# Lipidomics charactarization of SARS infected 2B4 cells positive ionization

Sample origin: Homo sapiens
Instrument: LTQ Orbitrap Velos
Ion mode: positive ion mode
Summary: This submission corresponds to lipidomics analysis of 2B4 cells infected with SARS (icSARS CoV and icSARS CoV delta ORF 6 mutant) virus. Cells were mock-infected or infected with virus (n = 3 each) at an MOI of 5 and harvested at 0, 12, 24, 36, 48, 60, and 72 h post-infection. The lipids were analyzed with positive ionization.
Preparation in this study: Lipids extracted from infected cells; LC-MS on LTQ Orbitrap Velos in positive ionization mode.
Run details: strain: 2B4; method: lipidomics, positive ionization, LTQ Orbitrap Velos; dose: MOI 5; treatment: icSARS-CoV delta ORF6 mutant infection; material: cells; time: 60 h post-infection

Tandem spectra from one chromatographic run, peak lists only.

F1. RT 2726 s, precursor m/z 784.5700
- 184.0380 | 100.0
- 185.0127 | 7.4
- 724.5645 | 17.2
- 725.5428 | 15.0

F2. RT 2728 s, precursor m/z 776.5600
- 184.0338 | 28.7
- 185.0301 | 7.6
- 364.2618 | 15.4
- 387.2842 | 38.1
- 390.2814 | 100.0
- 413.3318 | 7.6
- 416.3045 | 6.3
- 418.3192 | 22.6
- 635.5822 | 8.2
- 758.5955 | 21.1

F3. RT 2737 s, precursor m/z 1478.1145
- 692.5406 | 15.6
- 718.5817 | 100.0
- 732.7267 | 14.9
- 734.6647 | 9.7
- 744.7084 | 6.6
- 760.5903 | 75.6
- 774.6257 | 11.0
- 786.5929 | 7.0
- 943.7234 | 7.6
- 1419.2560 | 8.4

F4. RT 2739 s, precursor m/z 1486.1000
- 577.6218 | 17.4
- 692.6888 | 51.5
- 718.7019 | 78.1
- 730.6453 | 16.7
- 742.6724 | 20.6
- 744.6458 | 16.7
- 768.5804 | 100.0
- 782.7297 | 37.5
- 794.6886 | 25.6
- 1427.1964 | 27.7

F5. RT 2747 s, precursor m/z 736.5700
- 184.0211 | 100.0
- 185.0201 | 30.8
- 186.0218 | 13.9

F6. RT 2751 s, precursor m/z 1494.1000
- 732.6993 | 8.0
- 733.6559 | 17.9
- 734.6373 | 88.6
- 748.6337 | 11.9
- 760.6443 | 100.0
- 761.6578 | 19.9
- 774.6959 | 16.9
- 943.7152 | 9.6
- 944.7651 | 8.6
- 1435.1849 | 7.6

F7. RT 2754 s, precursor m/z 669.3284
- 277.2595 | 7.5
- 295.2551 | 83.3
- 339.9893 | 24.0
- 613.5341 | 5.1
- 652.2694 | 100.0

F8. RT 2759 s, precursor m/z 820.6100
- 184.0316 | 100.0
- 185.0276 | 10.3
- 551.3580 | 6.1
- 554.4102 | 5.2
- 679.6223 | 37.0

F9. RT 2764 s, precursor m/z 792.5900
- 184.0217 | 33.9
- 607.6027 | 4.1
- 650.5829 | 10.2
- 651.5681 | 100.0
- 748.5493 | 8.9
- 749.5482 | 5.8

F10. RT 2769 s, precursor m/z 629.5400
- 269.2244 | 4.7
- 270.2002 | 5.0
- 341.3209 | 69.5
- 342.3097 | 100.0
- 343.2955 | 48.3

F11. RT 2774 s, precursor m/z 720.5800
- 184.0239 | 100.0
- 185.0079 | 14.0
- 186.0016 | 5.5
- 280.2747 | 4.0
- 578.5475 | 5.0
- 579.5461 | 38.5
- 720.5853 | 4.1

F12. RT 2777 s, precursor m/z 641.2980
- 249.2061 | 4.3
- 267.2335 | 71.7
- 339.9499 | 25.1
- 473.2280 | 4.2
- 529.3995 | 9.1
- 567.4968 | 6.1
- 584.4852 | 8.5
- 585.4421 | 47.2
- 623.5855 | 56.0
- 624.3292 | 100.0

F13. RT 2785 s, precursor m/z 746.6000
- 184.0503 | 100.0
- 185.0386 | 17.0
- 186.0300 | 5.9
- 605.5809 | 25.4

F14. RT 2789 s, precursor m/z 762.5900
- 184.0026 | 100.0
- 184.9941 | 25.9
- 186.0191 | 10.1

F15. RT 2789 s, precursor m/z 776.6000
- 184.0360 | 100.0
- 185.0171 | 25.6
- 186.0193 | 8.5
- 387.2894 | 5.1
- 390.2689 | 13.2
- 392.3217 | 5.8
- 758.6101 | 4.5

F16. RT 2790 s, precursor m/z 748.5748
- 184.0477 | 100.0
- 184.9772 | 8.5
- 364.2653 | 32.6
- 385.2700 | 13.0
- 730.5562 | 6.2

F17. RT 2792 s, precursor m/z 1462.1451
- 718.6306 | 99.8
- 732.6534 | 13.0
- 744.6370 | 100.0
- 758.6509 | 13.8
- 901.6926 | 7.0
- 927.7297 | 7.5
- 1403.2571 | 5.7

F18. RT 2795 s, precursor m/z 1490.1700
- 744.6139 | 84.7
- 745.6209 | 100.0
- 746.6349 | 97.7
- 758.6143 | 13.1
- 759.6356 | 14.3
- 760.6219 | 16.4
- 771.6412 | 8.8
- 772.6121 | 9.9
- 928.7058 | 8.1
- 1431.2286 | 10.2

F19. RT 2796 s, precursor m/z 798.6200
- 184.0065 | 100.0
- 184.9977 | 20.4
- 185.9852 | 6.0
- 738.5540 | 9.7
- 739.5322 | 13.8

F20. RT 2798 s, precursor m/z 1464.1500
- 718.6019 | 74.1
- 719.6183 | 78.3
- 720.6398 | 47.8
- 732.6154 | 10.9
- 744.6467 | 50.3
- 745.6460 | 80.9
- 746.6473 | 100.0
- 759.6576 | 12.7
- 760.6747 | 15.6
- 1405.2244 | 12.2

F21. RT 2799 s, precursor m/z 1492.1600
- 718.6061 | 87.3
- 732.6082 | 23.7
- 744.6146 | 34.7
- 745.6384 | 20.1
- 746.6377 | 34.3
- 747.6333 | 25.3
- 748.6169 | 37.6
- 760.6434 | 16.0
- 774.6287 | 100.0
- 788.6169 | 16.1

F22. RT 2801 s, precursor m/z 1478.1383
- 718.6296 | 95.0
- 732.6404 | 14.5
- 734.6247 | 21.3
- 744.6526 | 19.9
- 746.6573 | 5.3
- 760.6376 | 100.0
- 774.6700 | 13.6
- 901.6848 | 5.2
- 943.6827 | 7.8
- 1419.1711 | 7.6

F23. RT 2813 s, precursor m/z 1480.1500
- 718.6000 | 55.0
- 719.6077 | 75.6
- 720.6140 | 58.5
- 734.5964 | 39.7
- 735.6184 | 16.7
- 746.6245 | 47.1
- 760.6049 | 60.5
- 761.5864 | 100.0
- 762.6158 | 54.9
- 775.6462 | 16.7

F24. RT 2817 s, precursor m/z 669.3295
- 277.2585 | 7.7
- 295.2813 | 81.2
- 340.0161 | 25.6
- 613.5691 | 10.2
- 652.2623 | 100.0

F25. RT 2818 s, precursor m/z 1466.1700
- 718.5986 | 45.6
- 719.6097 | 62.5
- 720.5959 | 64.3
- 721.6252 | 16.6
- 745.6275 | 11.9
- 746.6364 | 87.4
- 747.6403 | 100.0
- 748.6261 | 72.6
- 760.6624 | 17.9
- 1407.1750 | 12.8

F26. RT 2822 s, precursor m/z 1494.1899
- 720.6580 | 13.4
- 734.6572 | 11.9
- 746.6744 | 74.9
- 747.6707 | 100.0
- 748.6702 | 74.9
- 760.6427 | 26.1
- 761.6866 | 17.1
- 762.6697 | 12.4
- 774.6771 | 17.7
- 775.6473 | 12.0

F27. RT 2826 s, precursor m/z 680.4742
- 184.2023 | 10.5
- 323.1396 | 6.2
- 324.3628 | 4.7
- 557.5116 | 6.3
- 608.8302 | 4.5
- 623.5463 | 28.6
- 624.4256 | 100.0
- 662.5060 | 19.3
- 663.4432 | 47.9
- 672.0479 | 4.9

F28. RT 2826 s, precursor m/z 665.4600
- 552.3916 | 5.8
- 553.3672 | 12.5
- 608.5002 | 23.1
- 609.4117 | 100.0
- 610.1748 | 4.4

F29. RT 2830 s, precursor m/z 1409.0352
- 690.6060 | 23.6
- 705.5502 | 13.6
- 707.1967 | 16.6
- 718.7827 | 100.0
- 719.7847 | 15.0
- 798.6497 | 15.4
- 811.4270 | 14.3
- 814.5156 | 19.5
- 845.9137 | 18.0
- 889.7585 | 13.0

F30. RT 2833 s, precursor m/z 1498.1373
- 732.7662 | 41.1
- 747.6946 | 62.1
- 748.6193 | 68.3
- 749.7749 | 89.7
- 750.6345 | 47.8
- 752.7120 | 59.5
- 762.8116 | 42.9
- 780.7200 | 100.0
- 794.7716 | 49.9
- 1439.3132 | 61.1

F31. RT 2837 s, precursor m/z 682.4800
- 264.2347 | 100.0
- 490.5631 | 8.4
- 502.0096 | 10.3
- 520.6081 | 51.8
- 536.5646 | 41.0
- 558.5331 | 44.0
- 626.5391 | 10.3
- 664.5766 | 16.4
- 665.5999 | 30.3
- 673.8341 | 17.4

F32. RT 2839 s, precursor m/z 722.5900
- 184.0389 | 100.0
- 185.0399 | 33.0
- 186.0206 | 12.9
- 364.2314 | 8.1
- 663.5060 | 38.9

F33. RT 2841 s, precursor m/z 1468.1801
- 720.6559 | 54.7
- 721.6456 | 91.2
- 722.6436 | 50.1
- 734.7085 | 10.6
- 735.7103 | 11.6
- 746.6406 | 51.1
- 747.6625 | 100.0
- 748.6454 | 72.4
- 761.7603 | 18.5
- 1409.2726 | 11.0

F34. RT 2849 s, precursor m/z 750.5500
- 184.0264 | 27.4
- 184.9982 | 13.7
- 186.0249 | 13.3
- 361.3254 | 17.7
- 364.2312 | 100.0
- 387.2669 | 45.7
- 390.2490 | 59.3
- 392.2742 | 45.5
- 609.5897 | 13.2
- 732.5479 | 25.3

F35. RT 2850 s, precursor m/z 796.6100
- 184.0211 | 100.0
- 184.9810 | 12.0
- 655.6097 | 16.1
- 736.5540 | 6.3
- 737.5523 | 11.0

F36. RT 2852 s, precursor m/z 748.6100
- 184.0413 | 100.0
- 185.0215 | 29.4
- 186.0158 | 11.1
- 364.2362 | 4.4

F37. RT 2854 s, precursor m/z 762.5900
- 184.0404 | 100.0
- 185.0129 | 29.0
- 186.0392 | 10.6

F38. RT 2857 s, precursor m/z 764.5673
- 184.0247 | 37.6
- 185.0164 | 13.0
- 186.0041 | 14.7
- 378.2597 | 100.0
- 387.2620 | 36.3
- 392.3661 | 22.5
- 404.2913 | 14.0
- 623.5175 | 48.3
- 663.4800 | 12.8
- 746.6486 | 24.4

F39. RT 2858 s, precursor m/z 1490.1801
- 718.6887 | 7.2
- 720.6432 | 8.5
- 744.6318 | 61.6
- 746.6368 | 100.0
- 758.6384 | 11.7
- 760.6653 | 11.3
- 770.6339 | 6.3
- 772.6154 | 16.1
- 927.6980 | 6.9
- 1431.2107 | 5.7

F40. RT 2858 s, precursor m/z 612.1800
- 221.0511 | 4.1
- 355.0721 | 54.1
- 356.0744 | 37.7
- 357.0647 | 100.0
- 373.1053 | 6.6
- 579.1698 | 9.1
- 595.0842 | 6.6

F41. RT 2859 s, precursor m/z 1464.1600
- 718.6156 | 56.8
- 720.6556 | 44.9
- 732.6264 | 11.4
- 744.6423 | 28.2
- 746.6446 | 100.0
- 758.6282 | 6.6
- 760.6486 | 12.7
- 901.6410 | 6.0
- 929.6722 | 4.8
- 1405.2821 | 6.2

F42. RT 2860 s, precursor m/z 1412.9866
- 679.6274 | 15.1
- 692.6384 | 46.1
- 693.5572 | 100.0
- 707.5923 | 15.9
- 720.7165 | 70.5
- 721.7201 | 73.0
- 734.6766 | 21.4
- 735.7575 | 25.7
- 875.7208 | 12.9
- 1354.2072 | 12.9

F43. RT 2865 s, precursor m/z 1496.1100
- 721.6342 | 18.4
- 722.7684 | 15.4
- 746.7239 | 25.6
- 747.6514 | 79.9
- 748.6499 | 100.0
- 749.7535 | 73.9
- 750.6998 | 25.6
- 761.7031 | 17.2
- 762.6306 | 23.2
- 776.6433 | 15.1

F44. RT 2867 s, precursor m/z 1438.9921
- 718.6255 | 55.4
- 719.6233 | 59.6
- 720.6586 | 93.5
- 721.6448 | 100.0
- 732.6725 | 10.0
- 733.7136 | 11.0
- 734.7775 | 12.8
- 735.7355 | 9.1
- 747.7103 | 8.1
- 1380.2563 | 8.4

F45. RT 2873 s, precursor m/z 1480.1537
- 720.6237 | 100.0
- 734.6040 | 32.8
- 746.6208 | 36.0
- 747.6404 | 6.1
- 748.6550 | 6.6
- 760.5911 | 73.4
- 761.5811 | 5.8
- 774.6003 | 17.2
- 943.7694 | 11.5
- 1421.2520 | 6.3

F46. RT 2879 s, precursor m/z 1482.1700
- 720.6132 | 66.5
- 721.6283 | 100.0
- 722.6333 | 61.5
- 734.6037 | 17.3
- 735.6071 | 23.6
- 747.6537 | 31.0
- 748.6690 | 21.9
- 760.6205 | 39.6
- 761.6331 | 79.9
- 762.6190 | 45.6

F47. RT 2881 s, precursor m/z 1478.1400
- 718.6182 | 52.6
- 720.6339 | 32.0
- 732.5908 | 57.2
- 734.6647 | 14.8
- 744.6279 | 8.8
- 746.6601 | 100.0
- 758.6446 | 19.7
- 760.6459 | 66.7
- 772.7184 | 12.2
- 915.7444 | 8.0

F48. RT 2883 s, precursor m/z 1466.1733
- 720.6395 | 87.0
- 734.6557 | 13.7
- 746.6482 | 100.0
- 747.7330 | 5.1
- 760.6848 | 15.4
- 903.6649 | 7.3
- 929.6754 | 7.3
- 1407.1411 | 6.9

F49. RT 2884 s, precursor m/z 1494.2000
- 720.6667 | 10.9
- 746.6534 | 60.1
- 747.6859 | 100.0
- 748.6719 | 57.9
- 760.6774 | 10.6
- 761.6698 | 17.9
- 762.6731 | 10.3
- 773.6858 | 9.7
- 774.6606 | 9.1
- 1435.2938 | 9.2

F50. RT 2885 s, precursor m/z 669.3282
- 277.2082 | 8.6
- 295.2483 | 80.8
- 339.9799 | 25.0
- 613.4539 | 17.3
- 652.2593 | 100.0

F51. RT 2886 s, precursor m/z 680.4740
- 395.3650 | 20.3
- 543.4614 | 17.1
- 561.5532 | 17.8
- 567.5330 | 14.9
- 583.5681 | 23.8
- 585.2514 | 13.1
- 624.4388 | 100.0
- 644.6954 | 17.8
- 662.4714 | 39.8
- 663.5475 | 35.9

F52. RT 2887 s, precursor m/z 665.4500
- 552.3582 | 5.9
- 553.3702 | 12.9
- 608.4678 | 22.6
- 609.4080 | 100.0
- 610.1234 | 4.1

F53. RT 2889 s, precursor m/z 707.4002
- 184.0225 | 48.2
- 185.0115 | 8.0
- 321.9941 | 29.5
- 333.3320 | 23.2
- 351.3406 | 100.0
- 689.7312 | 8.1
- 690.4037 | 56.6

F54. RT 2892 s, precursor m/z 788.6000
- 184.0083 | 100.0
- 185.0105 | 17.1
- 603.5490 | 15.0

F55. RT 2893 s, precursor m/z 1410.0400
- 689.8112 | 17.4
- 690.7040 | 41.3
- 692.6145 | 8.4
- 704.6354 | 14.4
- 706.7939 | 9.9
- 720.6395 | 100.0
- 732.8724 | 6.5
- 747.5928 | 20.5
- 871.7770 | 9.7
- 1351.2683 | 13.9

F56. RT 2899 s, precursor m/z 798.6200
- 184.0256 | 100.0
- 185.0200 | 19.2
- 186.0012 | 4.8
- 657.5935 | 8.0
- 664.4850 | 4.7
- 755.5344 | 23.0

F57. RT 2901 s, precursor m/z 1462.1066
- 716.7112 | 40.5
- 718.0770 | 9.4
- 718.7144 | 99.5
- 720.7119 | 17.1
- 742.6508 | 17.9
- 744.6677 | 100.0
- 746.6590 | 47.4
- 758.5936 | 18.6
- 929.6686 | 9.9
- 1403.0806 | 15.0

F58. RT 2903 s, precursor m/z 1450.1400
- 704.6619 | 64.3
- 718.6523 | 76.0
- 720.6614 | 36.0
- 732.7133 | 60.1
- 744.7167 | 54.9
- 746.6901 | 100.0
- 747.6887 | 68.0
- 760.6884 | 32.7
- 929.7336 | 40.3
- 930.8376 | 44.7

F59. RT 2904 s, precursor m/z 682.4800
- 264.2393 | 65.3
- 441.2591 | 31.9
- 442.2890 | 21.8
- 502.5136 | 74.0
- 504.6584 | 12.1
- 520.6238 | 28.3
- 562.5471 | 79.1
- 584.5128 | 100.0
- 664.7077 | 36.2
- 665.5202 | 25.5

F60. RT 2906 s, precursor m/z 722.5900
- 184.0123 | 100.0
- 185.0218 | 32.4
- 186.0417 | 12.7
- 663.4597 | 10.4

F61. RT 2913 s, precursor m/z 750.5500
- 184.0254 | 14.0
- 359.2861 | 10.5
- 361.2646 | 15.1
- 364.2422 | 100.0
- 387.2832 | 43.8
- 390.2686 | 57.3
- 392.2842 | 36.2
- 609.5215 | 12.0
- 707.5093 | 32.0
- 732.5551 | 29.7

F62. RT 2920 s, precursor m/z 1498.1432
- 704.5730 | 74.6
- 722.8727 | 57.1
- 732.6273 | 44.8
- 748.7148 | 100.0
- 749.6812 | 58.7
- 760.6858 | 35.5
- 762.6550 | 99.0
- 764.7438 | 67.8
- 766.5884 | 85.5
- 813.7135 | 32.6

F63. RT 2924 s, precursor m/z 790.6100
- 184.0068 | 100.0
- 184.9901 | 22.8
- 185.9911 | 7.3
- 406.2676 | 7.6
- 605.5686 | 39.9
- 649.5338 | 16.4

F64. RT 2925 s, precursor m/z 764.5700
- 184.0116 | 42.9
- 184.9913 | 13.8
- 186.0401 | 10.4
- 359.3043 | 9.6
- 378.2507 | 100.0
- 387.2559 | 36.0
- 406.2975 | 37.4
- 579.5350 | 6.1
- 623.5334 | 55.1
- 746.5889 | 21.1

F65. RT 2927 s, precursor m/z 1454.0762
- 706.6419 | 6.5
- 720.5427 | 100.0
- 721.6959 | 14.6
- 733.5459 | 8.5
- 734.6653 | 70.9
- 746.8036 | 6.8
- 747.6360 | 14.8
- 748.6536 | 10.7
- 903.5609 | 10.3
- 1395.1125 | 8.6

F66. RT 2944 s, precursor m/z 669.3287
- 277.2785 | 7.1
- 295.2659 | 90.4
- 340.0056 | 32.3
- 613.4694 | 44.3
- 651.4882 | 17.1
- 652.3046 | 100.0

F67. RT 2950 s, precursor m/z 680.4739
- 184.1364 | 17.5
- 322.0260 | 7.4
- 396.3627 | 4.5
- 537.7234 | 8.2
- 538.5890 | 12.9
- 539.5854 | 84.1
- 623.3683 | 15.6
- 624.4953 | 100.0
- 662.4984 | 50.3
- 663.5092 | 41.7

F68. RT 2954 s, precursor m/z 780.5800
- 387.3032 | 23.3
- 388.3003 | 44.1
- 389.3059 | 29.9
- 392.3027 | 68.6
- 393.2982 | 100.0
- 394.2937 | 53.4
- 419.3072 | 6.4
- 639.5941 | 27.0
- 762.6198 | 32.3

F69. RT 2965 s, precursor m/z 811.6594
- 184.0043 | 100.0
- 627.5613 | 7.6
- 628.5805 | 12.1
- 751.5627 | 48.0
- 752.5570 | 70.6
- 753.5806 | 4.0
- 793.7047 | 19.8

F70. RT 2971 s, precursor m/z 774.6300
- 184.0125 | 100.0
- 184.9938 | 18.6
- 186.0056 | 4.6
- 633.5668 | 8.6
- 731.5260 | 46.1

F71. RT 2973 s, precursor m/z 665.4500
- 552.3650 | 4.7
- 553.3534 | 10.7
- 608.4707 | 23.8
- 609.3922 | 100.0
- 610.0319 | 5.5

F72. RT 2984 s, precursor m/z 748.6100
- 184.0193 | 100.0
- 185.0123 | 25.3
- 186.0163 | 10.1
- 364.2390 | 34.7
- 385.2692 | 13.0
- 730.5460 | 6.4

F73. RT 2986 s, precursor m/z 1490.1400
- 718.6353 | 30.4
- 720.6995 | 12.0
- 732.6256 | 21.7
- 744.6831 | 61.3
- 746.5844 | 100.0
- 758.6743 | 23.4
- 770.7180 | 13.3
- 772.6573 | 46.0
- 927.8116 | 12.5
- 1431.1589 | 11.9

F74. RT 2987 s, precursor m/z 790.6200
- 184.0209 | 100.0
- 185.0067 | 28.8
- 186.0178 | 9.4
- 605.5789 | 15.3

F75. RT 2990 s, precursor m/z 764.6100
- 184.0281 | 100.0
- 185.0307 | 29.6
- 186.0390 | 12.1
- 378.2717 | 8.8
- 623.5560 | 10.5

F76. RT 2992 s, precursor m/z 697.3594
- 305.3112 | 16.9
- 323.3067 | 100.0
- 340.0154 | 28.1
- 680.2728 | 88.7

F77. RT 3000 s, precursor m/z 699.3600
- 305.2697 | 8.7
- 307.3634 | 6.0
- 323.2941 | 60.2
- 324.3062 | 30.4
- 325.3149 | 39.3
- 339.9913 | 8.3
- 340.9802 | 7.0
- 341.9516 | 16.0
- 681.3171 | 9.0
- 682.3418 | 100.0

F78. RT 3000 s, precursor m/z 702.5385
- 339.2745 | 24.3
- 364.2693 | 100.0
- 392.3058 | 5.7
- 684.5781 | 14.6

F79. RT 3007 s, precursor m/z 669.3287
- 277.2343 | 8.4
- 295.2394 | 77.3
- 339.3820 | 6.7
- 339.9930 | 22.6
- 387.3204 | 4.5
- 612.4925 | 6.1
- 613.4379 | 19.0
- 650.8632 | 4.2
- 652.1614 | 100.0

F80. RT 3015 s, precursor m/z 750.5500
- 184.0117 | 8.1
- 359.2307 | 9.8
- 361.2455 | 15.5
- 364.2554 | 100.0
- 387.2700 | 43.8
- 390.2542 | 60.1
- 392.2722 | 39.4
- 609.5583 | 20.4
- 707.5241 | 28.2
- 732.5604 | 29.9

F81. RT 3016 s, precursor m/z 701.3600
- 184.0280 | 9.1
- 307.2835 | 10.5
- 323.2979 | 18.7
- 324.3088 | 39.1
- 325.3129 | 54.5
- 342.0183 | 12.1
- 364.2672 | 14.2
- 365.2678 | 12.1
- 683.7467 | 23.9
- 684.3829 | 100.0

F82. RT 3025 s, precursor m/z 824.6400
- 184.0144 | 100.0
- 184.9980 | 11.1
- 683.6122 | 16.1
- 807.5080 | 6.7

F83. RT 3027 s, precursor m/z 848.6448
- 184.0223 | 100.0
- 663.6712 | 10.7
- 707.6358 | 22.9
- 747.5588 | 7.3
- 830.7147 | 4.8
- 848.6414 | 5.7

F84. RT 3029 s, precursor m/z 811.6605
- 184.0224 | 100.0
- 628.5764 | 7.3
- 751.5676 | 17.7
- 752.5571 | 40.5
- 793.7108 | 19.3

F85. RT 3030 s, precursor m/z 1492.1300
- 605.6699 | 8.2
- 704.6279 | 7.8
- 732.6003 | 36.1
- 734.6453 | 7.5
- 746.6343 | 100.0
- 747.6627 | 7.7
- 760.6296 | 51.9
- 772.6777 | 8.3
- 788.7272 | 7.3
- 1433.2079 | 8.8

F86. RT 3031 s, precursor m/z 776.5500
- 184.0033 | 30.6
- 185.0182 | 4.3
- 385.2596 | 36.3
- 387.3024 | 4.7
- 390.2659 | 13.2
- 392.2548 | 100.0
- 591.5470 | 7.0
- 635.5714 | 7.7
- 733.5728 | 6.9
- 758.5620 | 16.2

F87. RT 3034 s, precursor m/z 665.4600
- 552.3498 | 4.3
- 553.3588 | 10.7
- 608.4607 | 22.9
- 609.4017 | 100.0
- 610.0397 | 5.8

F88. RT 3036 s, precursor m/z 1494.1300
- 706.6050 | 31.3
- 732.6565 | 26.7
- 734.6951 | 95.6
- 746.6484 | 29.8
- 747.6294 | 45.5
- 748.6393 | 44.7
- 760.6417 | 100.0
- 761.5848 | 35.2
- 762.6913 | 40.4
- 788.7188 | 38.3

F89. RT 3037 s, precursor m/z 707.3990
- 184.0052 | 100.0
- 185.0008 | 14.7
- 321.9790 | 40.8
- 333.3097 | 12.2
- 351.3331 | 44.7
- 651.5605 | 8.0
- 690.3071 | 49.3

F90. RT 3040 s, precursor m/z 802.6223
- 184.0300 | 100.0
- 185.0155 | 4.5
- 418.3087 | 12.6
- 603.6061 | 6.5
- 617.5606 | 4.8
- 661.6196 | 5.7
- 759.5764 | 16.3
- 760.6050 | 4.0
- 784.6516 | 4.2

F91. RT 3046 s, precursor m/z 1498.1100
- 732.6400 | 31.1
- 734.6813 | 48.5
- 735.6160 | 100.0
- 762.7826 | 40.6
- 763.7617 | 57.8
- 764.7062 | 38.5
- 776.6758 | 22.3
- 792.6544 | 27.7
- 970.7936 | 27.1
- 971.9731 | 25.9

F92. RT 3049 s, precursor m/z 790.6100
- 184.0240 | 100.0
- 185.0262 | 24.6
- 186.0317 | 8.2
- 406.3024 | 6.3
- 605.5853 | 22.6
- 649.5601 | 7.0

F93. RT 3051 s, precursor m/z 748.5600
- 184.0332 | 84.4
- 185.0172 | 19.6
- 186.0362 | 6.6
- 364.2527 | 9.4
- 605.5917 | 8.2
- 606.6329 | 12.8
- 607.5803 | 100.0

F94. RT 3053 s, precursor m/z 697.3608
- 305.3221 | 18.2
- 323.3057 | 100.0
- 340.0221 | 25.9
- 680.2768 | 98.9

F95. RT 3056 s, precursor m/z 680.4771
- 184.0293 | 21.6
- 311.3399 | 18.3
- 323.2396 | 5.5
- 539.5960 | 5.5
- 568.4808 | 10.3
- 623.7053 | 19.7
- 624.4424 | 100.0
- 662.5301 | 87.4
- 663.4145 | 32.9
- 671.4020 | 6.4

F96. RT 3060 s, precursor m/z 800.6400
- 183.9985 | 100.0
- 184.9798 | 18.2
- 659.5924 | 4.9
- 757.5417 | 14.6

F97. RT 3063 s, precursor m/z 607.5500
- 265.2314 | 12.2
- 266.2253 | 12.2
- 267.2334 | 6.5
- 268.2438 | 4.8
- 495.2969 | 9.8
- 551.3333 | 100.0

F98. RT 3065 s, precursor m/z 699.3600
- 305.3482 | 10.3
- 323.3390 | 57.8
- 324.3830 | 27.0
- 325.3262 | 40.7
- 340.0460 | 8.5
- 341.0077 | 6.2
- 342.0285 | 14.5
- 681.4168 | 14.9
- 682.3965 | 100.0

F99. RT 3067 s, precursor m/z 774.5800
- 184.0305 | 100.0
- 184.9554 | 9.3
- 385.3459 | 4.7
- 390.2670 | 12.6
- 633.5908 | 38.5
- 731.5285 | 9.4

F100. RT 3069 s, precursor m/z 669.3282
- 277.2457 | 6.7
- 295.2629 | 77.5
- 339.9843 | 21.0
- 613.4774 | 19.0
- 650.5786 | 4.6
- 652.1522 | 100.0

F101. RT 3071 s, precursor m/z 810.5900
- 184.0023 | 97.4
- 184.9051 | 4.0
- 625.5156 | 13.8
- 627.5471 | 16.8
- 669.5831 | 8.0
- 750.6285 | 12.5
- 751.5602 | 100.0
- 752.5815 | 4.6

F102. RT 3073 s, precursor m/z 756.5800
- 184.0044 | 9.0
- 363.2667 | 17.2
- 364.2718 | 38.1
- 365.2764 | 29.7
- 392.2894 | 65.2
- 393.2756 | 100.0
- 394.2722 | 54.3
- 615.5836 | 30.1
- 697.5090 | 16.9
- 738.5947 | 34.3

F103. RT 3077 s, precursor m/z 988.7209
- 311.3408 | 10.4
- 577.6625 | 15.3
- 605.6207 | 12.7
- 646.6407 | 23.3
- 689.7190 | 17.6
- 760.7043 | 13.9
- 808.7694 | 14.1
- 958.6177 | 10.0
- 970.2937 | 13.1
- 970.9150 | 100.0

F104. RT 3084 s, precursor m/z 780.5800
- 364.2740 | 74.5
- 389.3182 | 13.2
- 390.2983 | 32.0
- 392.3119 | 34.0
- 393.3004 | 26.5
- 394.2953 | 14.0
- 417.3541 | 42.3
- 418.3186 | 14.4
- 639.6150 | 100.0
- 762.6356 | 30.5

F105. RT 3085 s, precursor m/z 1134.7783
- 630.6808 | 43.8
- 648.7186 | 8.5
- 792.7902 | 5.8
- 810.6323 | 4.7
- 954.8124 | 7.0
- 972.7599 | 11.8
- 1116.8174 | 100.0
- 1117.9241 | 5.3

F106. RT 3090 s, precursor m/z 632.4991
- 265.2178 | 24.7
- 293.2421 | 25.7
- 341.2596 | 17.8
- 447.1539 | 31.4
- 503.2540 | 100.0
- 558.7321 | 17.5
- 559.4606 | 35.1
- 577.4275 | 47.3
- 614.7869 | 58.5
- 615.4984 | 53.2

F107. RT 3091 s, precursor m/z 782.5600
- 183.9948 | 56.1
- 364.2153 | 4.6
- 365.2227 | 6.3
- 393.2732 | 4.1
- 599.5057 | 16.3
- 627.5371 | 9.3
- 641.5806 | 30.4
- 723.5051 | 100.0
- 764.6266 | 6.5

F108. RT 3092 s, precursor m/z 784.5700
- 184.0246 | 100.0
- 601.5447 | 4.0
- 643.6110 | 41.1
- 724.5690 | 19.8
- 725.5459 | 33.5

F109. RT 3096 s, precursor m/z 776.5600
- 184.0071 | 23.4
- 385.2539 | 35.8
- 387.2838 | 4.6
- 390.2418 | 12.2
- 392.2693 | 100.0
- 591.5609 | 10.8
- 635.5573 | 8.1
- 733.5364 | 9.6
- 758.5613 | 16.9

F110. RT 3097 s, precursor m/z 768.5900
- 184.0263 | 18.0
- 627.5374 | 100.0
- 628.1747 | 4.6
- 709.5470 | 10.6
- 725.5300 | 5.7

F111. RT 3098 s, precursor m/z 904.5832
- 603.7484 | 52.7
- 605.5535 | 100.0
- 768.6913 | 48.4
- 772.6711 | 14.9
- 773.7117 | 59.6
- 787.6022 | 24.6
- 844.9716 | 13.2
- 886.7326 | 46.6
- 887.8139 | 38.2
- 904.5925 | 64.7

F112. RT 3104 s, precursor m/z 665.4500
- 552.3409 | 5.2
- 553.3313 | 12.0
- 608.4567 | 21.4
- 609.4116 | 100.0

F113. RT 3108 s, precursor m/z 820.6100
- 184.0106 | 100.0
- 552.4744 | 4.9
- 679.6002 | 24.7
- 761.5931 | 21.3

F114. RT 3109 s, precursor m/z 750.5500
- 184.0328 | 5.6
- 359.2598 | 9.5
- 361.2518 | 14.4
- 364.2653 | 100.0
- 365.2741 | 6.2
- 387.2968 | 43.1
- 390.2763 | 60.0
- 392.2778 | 35.5
- 609.5825 | 17.9
- 732.5704 | 29.1

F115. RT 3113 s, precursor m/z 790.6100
- 184.0197 | 40.5
- 185.0069 | 11.1
- 185.9985 | 4.2
- 605.5652 | 100.0
- 649.5558 | 9.4

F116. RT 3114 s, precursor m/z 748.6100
- 184.0342 | 89.4
- 185.0278 | 19.9
- 186.0222 | 8.1
- 364.2485 | 44.7
- 385.2773 | 18.1
- 605.5953 | 8.9
- 606.5975 | 11.7
- 607.6068 | 100.0
- 730.5630 | 8.9

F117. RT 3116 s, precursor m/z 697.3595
- 305.2663 | 19.8
- 323.3100 | 100.0
- 339.9739 | 24.2
- 680.3033 | 81.1

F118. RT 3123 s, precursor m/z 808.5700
- 184.0141 | 100.0
- 418.2913 | 11.1
- 419.2938 | 19.5
- 420.3049 | 9.3
- 625.5328 | 15.2
- 628.6935 | 7.9
- 639.5764 | 19.6
- 667.5788 | 28.8
- 749.5359 | 77.6
- 790.6639 | 7.1
